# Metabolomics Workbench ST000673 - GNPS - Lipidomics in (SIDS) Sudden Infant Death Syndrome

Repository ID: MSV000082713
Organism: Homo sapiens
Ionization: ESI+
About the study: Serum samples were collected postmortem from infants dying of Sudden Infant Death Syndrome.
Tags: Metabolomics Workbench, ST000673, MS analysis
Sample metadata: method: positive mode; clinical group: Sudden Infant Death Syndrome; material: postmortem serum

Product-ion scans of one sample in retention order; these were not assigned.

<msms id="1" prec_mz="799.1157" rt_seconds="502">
<mass>184.0730 185.0740 391.2838 392.2844 750.5836 762.5967 773.6475 774.6276 780.5502 781.6590 782.5430 784.5842 786.5996 787.6046 787.6608 788.5965 788.6377 788.6829 789.6935 795.6339 796.6298 799.1123</mass>
<I>100 5 14 10 11 14 6 8 6 6 6 9 6 6 18 5 10 7 6 6 5 56</I>
</msms>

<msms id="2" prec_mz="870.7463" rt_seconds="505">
<mass>184.0757 185.0772 670.6021 670.6270 751.5726 751.5996 783.5533 783.5864 810.6353 810.6774 811.5466 811.5879 811.6201 812.5706 812.6019 812.6454 812.6828 814.6297 814.6769 814.7051 852.7194 870.7462</mass>
<I>100 19 23 12 6 15 12 31 10 13 22 10 19 16 40 19 13 13 6 13 23 94</I>
</msms>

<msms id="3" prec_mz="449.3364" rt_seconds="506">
<mass>59.0628 410.3217 419.8063 420.3126 428.8161 449.3354</mass>
<I>97 8 6 2 6 100</I>
</msms>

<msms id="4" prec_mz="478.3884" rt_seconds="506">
<mass>88.1132 418.3169 418.8251 427.8265 461.2747 461.3082 478.3860</mass>
<I>100 3 4 10 5 2 61</I>
</msms>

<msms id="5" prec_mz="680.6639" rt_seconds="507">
<mass>59.0632 264.2690 369.3556 381.3005 383.3151 407.3184 463.3774 491.4085 495.2712 519.4403 547.4676 551.3266 575.4989 604.5996 607.3775 607.4017 622.6198 662.6450 663.4550 670.6103 678.4934 680.6657</mass>
<I>15 1 1 4 6 1 5 1 2 5 1 3 1 4 2 2 1 1 14 1 1 100</I>
</msms>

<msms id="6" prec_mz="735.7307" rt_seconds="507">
<mass>88.1135 184.0739 185.0753 264.2700 282.2766 604.5981 612.6033 612.6306 617.1735 630.6190 648.6266 735.7321</mass>
<I>26 5 1 4 2 1 2 1 2 30 11 100</I>
</msms>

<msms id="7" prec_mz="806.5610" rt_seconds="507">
<mass>184.0732 185.0780 186.0771 430.3325 509.4301 623.5010 746.5905 747.4819 748.6069 763.5617 789.6564 806.5677</mass>
<I>15 1 1 1 1 1 4 1 1 1 1 100</I>
</msms>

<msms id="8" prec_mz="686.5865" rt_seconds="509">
<mass>296.3052 369.3510 385.3320 651.5875 669.6017 686.5776</mass>
<I>2 3 100 90 63 45</I>
</msms>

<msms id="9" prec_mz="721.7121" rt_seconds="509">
<mass>59.0637 184.0737 236.2351 250.2464 264.2672 282.2829 580.5386 586.6002 604.6003 606.5464 622.6132 630.6156 721.7155</mass>
<I>3 3 14 3 5 2 10 6 100 4 34 8 34</I>
</msms>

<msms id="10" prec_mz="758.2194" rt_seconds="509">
<mass>147.0651 184.0720 207.0291 221.0831 266.9988 281.0500 295.0991 324.9890 326.9647 341.0163 355.0695 415.0369 429.0858 503.1076 755.8034 758.2193</mass>
<I>2 6 1 3 1 15 1 1 1 7 5 4 8 13 1 100</I>
</msms>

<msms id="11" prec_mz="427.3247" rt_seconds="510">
<mass>57.0755 67.0583 86.0981 93.0764 118.9173 121.1001 162.9464 222.0182 233.8932 240.0178 264.2690 295.2033 412.3183 418.3210 427.3268</mass>
<I>1 1 1 1 2 1 18 2 1 2 13 1 2 29 100</I>
</msms>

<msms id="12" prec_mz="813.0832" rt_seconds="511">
<mass>124.9972 184.0732 185.0744 627.5679 632.6392 654.6101 750.5888 753.5186 778.5984 787.6696 788.6061 788.6373 788.6822 789.6194 794.7069 795.6625 801.6852 809.5958 809.6490 809.6721 810.5890 810.6544</mass>
<I>4 100 7 10 9 5 8 8 19 9 9 6 17 7 6 10 3 8 31 4 7 22</I>
</msms>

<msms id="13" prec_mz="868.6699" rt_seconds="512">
<mass>184.0730 654.6166 778.6094 810.5936 837.6802 838.6746 839.1743 839.5800 842.1584 865.9121 868.6742</mass>
<I>12 3 3 15 6 3 1 1 1 1 100</I>
</msms>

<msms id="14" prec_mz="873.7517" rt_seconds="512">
<mass>184.0730 815.6992 873.7485</mass>
<I>16 100 17</I>
</msms>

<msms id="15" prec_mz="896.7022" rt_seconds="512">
<mass>147.1160 149.1322 184.0713 197.0810 237.1118 263.0539 391.3319 407.3691 425.3713 467.3163 609.5394 779.5980 815.6988 837.5746 837.6558 838.6327 838.6685 838.7031 861.6815 861.7410 879.6701 896.6952</mass>
<I>2 2 6 16 1 2 2 2 1 3 1 2 2 8 2 7 6 6 24 2 2 100</I>
</msms>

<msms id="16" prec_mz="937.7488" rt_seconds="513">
<mass>59.0634 184.0724 637.3842 657.5203 837.6852 839.6999 850.6666 878.6616 879.6948 937.7408</mass>
<I>3 6 1 1 3 2 14 1 36 100</I>
</msms>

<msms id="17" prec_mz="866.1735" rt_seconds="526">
<mass>184.0749 654.6127 661.6090 683.5904 778.6021 781.5547 806.5725 807.5848 808.5735 809.6661 815.6704 830.7265 832.5968 833.5949 835.6633 836.6240 836.6705 837.6762 838.6757 839.6410 839.6942 866.1685</mass>
<I>7 4 3 7 7 4 5 13 9 4 5 6 3 4 5 4 4 37 10 4 5 100</I>
</msms>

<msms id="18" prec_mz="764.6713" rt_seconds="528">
<mass>74.0978 88.1118 100.1136 102.1262 184.0740 185.0762 186.0769 262.2610 282.2807 385.2661 579.5341 616.1603 617.1730 623.5016 623.6262 665.6464 746.5198 747.5562 747.6308 764.6643</mass>
<I>10 2 7 2 10 2 2 1 4 3 42 1 14 6 5 1 3 2 2 100</I>
</msms>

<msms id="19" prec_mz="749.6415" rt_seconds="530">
<mass>59.0635 264.2689 282.2777 602.6147 614.6193 632.6313 650.6437 658.6396 749.6344</mass>
<I>14 14 3 2 5 72 23 2 100</I>
</msms>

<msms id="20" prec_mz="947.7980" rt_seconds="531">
<mass>59.0638 184.0755 297.1644 469.3674 503.3706 672.6102 816.7140 830.6898 851.6990 870.6871 887.5627 887.5960 912.7134 912.7603 947.7968</mass>
<I>1 1 1 1 13 1 1 1 1 1 1 1 1 1 100</I>
</msms>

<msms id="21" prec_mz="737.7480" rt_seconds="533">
<mass>88.1135 264.2674 282.2765 602.6226 614.6203 632.6323 650.6400 702.5712 737.7452</mass>
<I>40 8 1 1 3 38 15 1 100</I>
</msms>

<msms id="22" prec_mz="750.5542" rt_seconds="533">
<mass>101.1084 264.2684 265.2708 615.6240 632.6333 633.6361 650.6458 651.6468 709.3792 750.5570</mass>
<I>4 15 10 10 17 100 4 27 9 22</I>
</msms>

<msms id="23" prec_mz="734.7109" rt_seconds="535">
<mass>183.1740 184.0729 257.2119 261.2202 317.2470 437.3622 439.3772 489.3935 517.4243 519.4420 545.4574 601.5201 633.6385 699.5896 717.5993</mass>
<I>3 5 2 6 2 4 59 2 100 3 2 2 2 6 14</I>
</msms>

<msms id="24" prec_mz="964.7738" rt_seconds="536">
<mass>184.0738 264.2717 632.6339 683.5555 757.5464 820.6536 837.6682 838.6734 839.6915 860.6607 876.7010 877.6850 877.7435 904.5895 904.6404 905.6851 906.6859 906.7183 929.7633 946.8084 947.7942 964.7692</mass>
<I>2 1 2 1 4 1 1 2 2 2 1 33 1 1 3 1 3 4 2 10 1 100</I>
</msms>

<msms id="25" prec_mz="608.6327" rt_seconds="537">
<mass>88.1138 133.0819 239.1512 240.2635 268.2649 268.2986 286.3056 340.3541 340.3711 555.5618 573.6123 590.5781 590.6175 591.3472 591.5607 591.6074 591.6373 608.6328</mass>
<I>2 1 1 1 1 20 3 5 1 2 2 2 22 2 3 10 1 100</I>
</msms>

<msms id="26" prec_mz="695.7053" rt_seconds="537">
<mass>264.2668 407.2505 579.5302 580.5364 632.6332 650.6494 660.6001 695.7083</mass>
<I>3 3 3 100 15 8 3 6</I>
</msms>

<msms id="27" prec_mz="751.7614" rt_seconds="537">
<mass>59.0650 88.1138 89.1154 102.1287 264.2622 265.2731 266.2713 632.6245 632.6529 633.6321 633.6526 634.6434 646.6479 650.6484 652.6542 691.5547 692.4881 709.3708 710.3203 710.3789 711.3913 751.7630</mass>
<I>3 25 2 31 3 8 4 7 4 6 2 34 7 2 27 2 11 4 2 64 6 100</I>
</msms>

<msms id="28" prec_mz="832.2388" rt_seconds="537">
<mass>184.0725 185.0759 221.0833 266.9980 281.0480 295.1017 326.9691 341.0167 355.0690 369.1279 415.0360 429.0897 503.1086 577.1174 649.5084 691.6511 773.4916 779.6147 780.5530 815.2283 825.6569 832.2387</mass>
<I>6 1 5 1 5 1 1 4 25 1 3 5 4 2 4 1 2 2 1 1 2 100</I>
</msms>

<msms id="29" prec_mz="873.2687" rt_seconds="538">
<mass>59.0619 184.0704 577.5131 603.5234 688.6489 785.5895 786.5982 815.6960 823.6442 837.6538 837.7069 873.2687</mass>
<I>3 19 2 2 5 6 100 20 5 2 3 36</I>
</msms>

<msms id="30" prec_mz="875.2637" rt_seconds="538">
<mass>59.0618 184.0728 692.5934 760.5843 787.6057 787.6665 788.6147 788.6797 809.6404 815.5764 816.5848 816.6206 816.7109 817.7167 824.6674 836.6636 837.6701 837.7063 845.1890 851.6991 853.7021 875.2635</mass>
<I>5 19 3 4 19 11 100 5 4 8 18 3 4 3 3 4 4 3 3 6 4 39</I>
</msms>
